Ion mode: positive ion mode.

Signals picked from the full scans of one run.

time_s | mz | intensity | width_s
167 | 492.848 | 4.0e3 | 2
167 | 456.484 | 3.8e3 | 2
167 | 456.237 | 3.6e3 | 3
167 | 615.558 | 3.5e3 | 2
167 | 558.951 | 3.2e3 | 2
167 | 248.223 | 2.0e4 | 2
167 | 663.886 | 3.8e3 | 3
167 | 615.811 | 3.2e3 | 2
167 | 442.926 | 8.3e3 | 2
167 | 420.762 | 5.9e3 | 3
167 | 309.195 | 4.7e3 | 2
167 | 189.076 | 4.2e3 | 3
167 | 441.786 | 3.4e3 | 2
167 | 481.746 | 3.2e3 | 2
168 | 245.135 | 4.1e3 | 2
168 | 401.666 | 4.1e3 | 2
168 | 703.362 | 6.3e3 | 3
168 | 703.198 | 4.7e3 | 2
168 | 609.300 | 4.3e3 | 3
168 | 462.256 | 5.0e3 | 2
168 | 472.775 | 4.8e3 | 2
169 | 711.308 | 3.5e3 | 2
169 | 589.280 | 4.0e3 | 3
169 | 709.621 | 5.9e3 | 2
169 | 709.871 | 5.6e3 | 2
169 | 273.095 | 4.4e3 | 2
170 | 513.299 | 3.2e3 | 3
170 | 476.305 | 2.1e4 | 2
170 | 481.261 | 1.5e4 | 2
170 | 255.945 | 1.2e4 | 3
170 | 236.999 | 4.1e3 | 16
170 | 126.993 | 3.8e3 | 6
170 | 511.597 | 3.4e3 | 2
170 | 498.945 | 1.1e4 | 2
170 | 747.910 | 5.0e3 | 2
170 | 215.092 | 4.7e3 | 72
171 | 231.907 | 4.5e3 | 30
171 | 416.260 | 3.9e3 | 2
171 | 257.161 | 6.7e3 | 3
171 | 645.314 | 6.1e3 | 2
172 | 590.304 | 8.8e3 | 2
172 | 498.541 | 3.5e3 | 2
172 | 538.531 | 4.7e3 | 2
172 | 538.279 | 4.5e3 | 2
172 | 847.900 | 4.2e3 | 2
172 | 554.263 | 3.6e3 | 3
172 | 169.048 | 3.4e3 | 3
172 | 594.616 | 7.1e3 | 2
172 | 434.194 | 7.0e3 | 2
172 | 578.253 | 5.2e3 | 2
172 | 393.202 | 9.5e3 | 2
172 | 433.944 | 6.7e3 | 3
172 | 501.603 | 5.8e3 | 2
172 | 523.930 | 4.8e3 | 3
172 | 526.309 | 4.1e3 | 3
173 | 520.805 | 1.0e4 | 2
173 | 393.452 | 8.7e3 | 2
173 | 570.799 | 5.5e3 | 2
173 | 257.975 | 4.2e3 | 22
173 | 416.229 | 4.0e3 | 2
173 | 516.314 | 6.2e3 | 2
173 | 570.552 | 4.5e3 | 2
173 | 577.554 | 1.1e4 | 2
173 | 577.300 | 7.8e3 | 2
173 | 287.100 | 4.0e3 | 2
174 | 502.512 | 3.3e3 | 2
174 | 255.945 | 1.3e4 | 36
174 | 681.380 | 6.6e3 | 3
174 | 641.030 | 6.4e3 | 2
174 | 481.279 | 6.1e3 | 2
174 | 481.027 | 5.1e3 | 2
174 | 461.750 | 4.8e3 | 3
174 | 126.989 | 4.2e3 | 34
174 | 581.314 | 3.3e3 | 3
174 | 520.332 | 1.3e4 | 2
174 | 525.288 | 9.5e3 | 2
174 | 462.746 | 5.4e3 | 2
175 | 370.545 | 3.3e3 | 2
176 | 572.813 | 7.7e3 | 2
176 | 483.762 | 6.8e3 | 2
176 | 394.859 | 4.6e3 | 3
176 | 471.258 | 3.8e3 | 3
176 | 490.791 | 5.8e3 | 2
176 | 562.287 | 4.4e3 | 2
176 | 421.972 | 3.9e3 | 2
176 | 422.221 | 3.3e3 | 2
176 | 506.759 | 7.2e3 | 2
176 | 506.507 | 7.0e3 | 2
176 | 626.150 | 4.5e3 | 2
176 | 626.346 | 4.1e3 | 2
177 | 554.065 | 1.1e4 | 2
177 | 599.848 | 9.8e3 | 2
177 | 553.815 | 8.6e3 | 3
177 | 400.244 | 7.6e3 | 3
177 | 443.453 | 6.9e3 | 2
177 | 218.151 | 5.3e3 | 50
177 | 443.255 | 5.2e3 | 3
177 | 655.082 | 4.9e3 | 2
177 | 610.846 | 4.5e3 | 2
177 | 738.083 | 4.3e3 | 2
